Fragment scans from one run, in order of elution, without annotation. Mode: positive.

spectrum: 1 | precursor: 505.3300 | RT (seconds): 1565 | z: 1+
449.2944; 100
448.3020; 31
469.2793; 13
393.2088; 5
392.2219; 3
447.3068; 2
461.3264; 2
405.2485; 2
487.3818; 1
505.3273; 1

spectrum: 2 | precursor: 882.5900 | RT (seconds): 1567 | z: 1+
864.5474; 100
622.5761; 49
882.5891; 31
865.6257; 20
283.0083; 18
854.6746; 15
623.5724; 14
287.0057; 12
184.0038; 12
621.4922; 10
669.4984; 8
603.7178; 8
846.6223; 8
697.5472; 7
873.5673; 7
577.5551; 7
625.5701; 7
847.5634; 6
601.7384; 6
822.5812; 5
683.6075; 5
508.4355; 5

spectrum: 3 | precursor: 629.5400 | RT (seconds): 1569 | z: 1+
342.2870; 100
341.3188; 71
343.2737; 38
270.2114; 6
629.5445; 6
269.2080; 5
203.1316; 4
344.2520; 3
271.1892; 3
204.1360; 3
396.3124; 2
340.3269; 2
347.2610; 2
345.2514; 2
287.2230; 1
288.2134; 1
339.2902; 1
395.3202; 1
265.2121; 1
611.5477; 1

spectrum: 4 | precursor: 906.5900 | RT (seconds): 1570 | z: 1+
888.6362; 100
889.5867; 85
906.5802; 61
877.6284; 34
846.6280; 32
646.6060; 26
721.5148; 20
870.7682; 17
610.4542; 13
755.6324; 11
764.5709; 11
621.9361; 10
863.8093; 10
184.0703; 9
878.3286; 9
890.9867; 9
817.4003; 9
645.4322; 9
624.4924; 8
874.7666; 8
286.3281; 8
871.4683; 8

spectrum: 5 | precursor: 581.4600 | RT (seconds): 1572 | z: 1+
270.2814; 100
271.2695; 35
562.4961; 19
563.4862; 18
337.1938; 7
525.3508; 5
371.0518; 3
338.1982; 2
281.1254; 2
237.0977; 1
524.4977; 1

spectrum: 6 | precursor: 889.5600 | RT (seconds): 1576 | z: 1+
629.5687; 100
628.5855; 33
627.5538; 19
871.6224; 9
343.2523; 4
341.3397; 4
630.2526; 4
344.2514; 3
342.3812; 3
872.5707; 2
860.6271; 2
269.3085; 2
270.2325; 2
584.4072; 1
585.4389; 1
345.3425; 1
853.7646; 1
604.4312; 1

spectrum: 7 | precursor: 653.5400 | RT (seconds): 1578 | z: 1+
367.3105; 100
341.2927; 56
369.2795; 42
342.2584; 17
213.1281; 15
267.2091; 15
185.0847; 15
597.4050; 15
171.0559; 13
201.1172; 12
199.0902; 12
159.0790; 12
313.2253; 12
635.5206; 12
157.0577; 9
145.0548; 9
173.0754; 9
269.1736; 9
295.1917; 9
187.0829; 8
579.4347; 8
183.0742; 8

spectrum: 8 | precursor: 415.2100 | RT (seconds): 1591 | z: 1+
119.0593; 100
295.1114; 29
299.2089; 12
359.2328; 11
277.0718; 8
126.9804; 7
397.2820; 6
133.0267; 5
279.1144; 3
91.0737; 3
313.2261; 3
247.0780; 3
257.1560; 2
259.0320; 2
151.0378; 2
341.2310; 2
145.0100; 1
117.0402; 1
217.0678; 1
251.1282; 1

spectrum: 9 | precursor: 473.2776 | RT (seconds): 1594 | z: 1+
417.2152; 100
361.1536; 97
305.0913; 32
427.3144; 27
211.0502; 13
327.2270; 12
373.2679; 12
435.2783; 8
185.1522; 4
298.3078; 4
397.3044; 3
443.3461; 3
473.2843; 3
345.2368; 2
365.2003; 1
399.2092; 1
343.1421; 1
267.1132; 1
409.3105; 1

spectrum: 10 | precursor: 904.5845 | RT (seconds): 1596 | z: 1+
904.5758; 100
887.6750; 80
886.6365; 79
184.0734; 26
849.7881; 20
754.5080; 16
421.1967; 14
818.4456; 14
843.5294; 12
860.7291; 12
785.8132; 12
861.8480; 11
767.4023; 11
788.6046; 10
522.6736; 10
321.1323; 9
869.8546; 9
605.8445; 9
783.6658; 9
831.6270; 8
536.5053; 7
845.2971; 7

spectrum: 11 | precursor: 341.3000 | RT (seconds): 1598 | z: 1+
285.1796; 100
284.1511; 94
267.2297; 24
177.0844; 19
95.0745; 13
97.1111; 12
164.0817; 11
266.2295; 10
81.0917; 10
109.0854; 10
123.0622; 8
249.2312; 7
111.0988; 7
178.1129; 6
83.0996; 6
137.0732; 6
265.2270; 6
323.2372; 5
165.0957; 5
248.2224; 4
151.0866; 4
85.1146; 3

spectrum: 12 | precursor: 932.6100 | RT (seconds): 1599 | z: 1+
914.6530; 100
286.9065; 89
747.3907; 24
876.6218; 18
672.6234; 18
897.5789; 16
903.6139; 15
627.6232; 14
785.5507; 14
691.2772; 11
803.5076; 11
729.4583; 10
668.5658; 10
873.6354; 10
637.5718; 9
581.3795; 8
859.5245; 8
915.7867; 8
674.5368; 8
564.3537; 7
648.2702; 7
886.4432; 7

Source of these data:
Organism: Homo sapiens
Instrument: LTQ Orbitrap Velos
Preparation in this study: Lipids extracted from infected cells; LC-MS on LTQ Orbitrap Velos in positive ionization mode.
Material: cells
Method: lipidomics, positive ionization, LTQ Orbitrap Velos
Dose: MOI 5
Strain: 2B4
Treatment: icSARS-CoV delta ORF6 mutant infection
Time: 72 h post-infection
Data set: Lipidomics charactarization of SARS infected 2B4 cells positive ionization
